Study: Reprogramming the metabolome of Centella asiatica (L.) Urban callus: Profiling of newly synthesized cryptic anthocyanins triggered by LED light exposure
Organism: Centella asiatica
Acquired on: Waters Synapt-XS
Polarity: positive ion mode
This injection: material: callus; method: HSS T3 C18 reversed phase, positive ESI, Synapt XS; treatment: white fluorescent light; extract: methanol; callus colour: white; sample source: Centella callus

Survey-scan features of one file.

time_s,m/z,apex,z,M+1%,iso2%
854,283.286,2.4e2,-,-,-
854,263.256,2.4e2,-,-,-
854,359.264,5.1e2,-,-,-
854,207.144,2.9e2,-,-,-
856,542.363,5.2e2,1,31,-
857,229.159,3.8e2,-,-,-
857,280.117,2.8e2,-,-,-
857,537.343,6.0e2,-,-,-
857,353.297,4.0e2,-,-,-
857,337.261,2.6e2,-,-,-
857,230.160,3.2e2,-,-,-
857,478.326,7.2e2,1,40,-
858,224.147,3.2e2,-,-,-
858,297.264,3.0e2,-,-,-
858,354.312,8.3e2,-,-,-
859,359.268,8.1e2,1,22,-
859,174.144,2.5e2,-,-,-
859,430.422,5.2e2,-,-,-
859,166.111,3.6e2,-,-,-
861,365.141,2.5e2,-,-,-
861,248.186,5.6e2,-,-,-
861,280.119,3.7e2,-,-,-
862,225.155,2.6e2,-,-,-
862,219.215,2.5e2,-,-,-
862,342.128,3.0e2,-,-,-
862,241.196,2.8e2,-,-,-
863,170.110,3.0e2,-,-,-
863,225.152,3.0e2,-,-,-
864,342.133,2.8e2,-,-,-
864,224.149,2.7e2,-,-,-
864,342.121,2.3e2,-,-,-
865,399.389,4.2e2,-,-,-
865,166.112,4.0e2,-,-,-
866,542.358,5.0e2,-,-,-
867,267.288,3.2e2,-,-,-
867,224.146,3.6e2,-,-,-
868,225.156,2.8e2,-,-,-
868,342.126,2.7e2,-,-,-
868,199.197,2.6e2,-,-,-
868,301.095,2.5e2,-,-,-
868,319.251,2.4e2,-,-,-
868,194.132,2.9e2,-,-,-
869,207.141,2.7e2,-,-,-
869,439.290,6.7e2,1,25,-
869,174.141,4.2e2,-,-,-
869,399.271,2.6e2,-,-,-
870,225.148,2.5e2,-,-,-
870,327.102,5.7e2,-,-,-
871,217.121,2.8e2,-,-,-
871,337.258,3.1e2,-,-,-
871,207.142,2.4e2,-,-,-
872,342.127,3.4e2,-,-,-
872,230.158,3.0e2,-,-,-
872,280.118,2.8e2,-,-,-
872,199.194,3.2e2,-,-,-
872,365.138,2.9e2,-,-,-
872,229.160,4.3e2,-,-,-
873,229.161,3.6e2,-,-,-
873,319.249,3.0e2,-,-,-
874,225.153,2.8e2,-,-,-
874,170.110,2.5e2,-,-,-
875,351.277,2.6e2,-,-,-
875,242.303,2.7e2,-,-,-
876,229.158,3.9e2,-,-,-
876,281.268,2.7e2,-,-,-
877,297.264,2.7e2,-,-,-
877,166.111,4.8e2,-,-,-
877,342.128,3.2e2,-,-,-
878,382.280,3.6e2,-,-,-
878,224.148,3.3e2,-,-,-
878,426.317,5.1e2,1,29,-
878,230.164,2.8e2,-,-,-
878,242.301,2.3e2,-,-,-
879,229.159,3.8e2,-,-,-
879,514.375,3.0e2,-,-,-
879,448.360,2.8e2,-,-,-
879,217.121,2.4e2,-,-,-
880,330.126,2.6e2,-,-,-
880,174.142,3.9e2,-,-,-
880,280.118,3.2e2,-,-,-
881,229.159,4.5e2,-,-,-
882,342.130,2.9e2,-,-,-
882,224.144,2.8e2,-,-,-
883,199.196,2.6e2,-,-,-
883,235.188,7.4e2,-,-,-
883,225.153,3.0e2,-,-,-
883,206.159,2.3e2,-,-,-
884,230.154,3.4e2,-,-,-
884,342.130,2.9e2,-,-,-
884,199.193,2.5e2,-,-,-
884,242.304,2.7e2,-,-,-
885,281.266,3.4e2,-,-,-
885,575.549,2.4e2,-,-,-
885,301.095,2.4e2,-,-,-
886,194.133,2.4e2,-,-,-
886,342.127,3.6e2,-,-,-
886,319.246,3.1e2,-,-,-
886,249.202,2.7e2,-,-,-
886,355.312,4.5e2,1,18,-
886,337.293,2.7e2,-,-,-
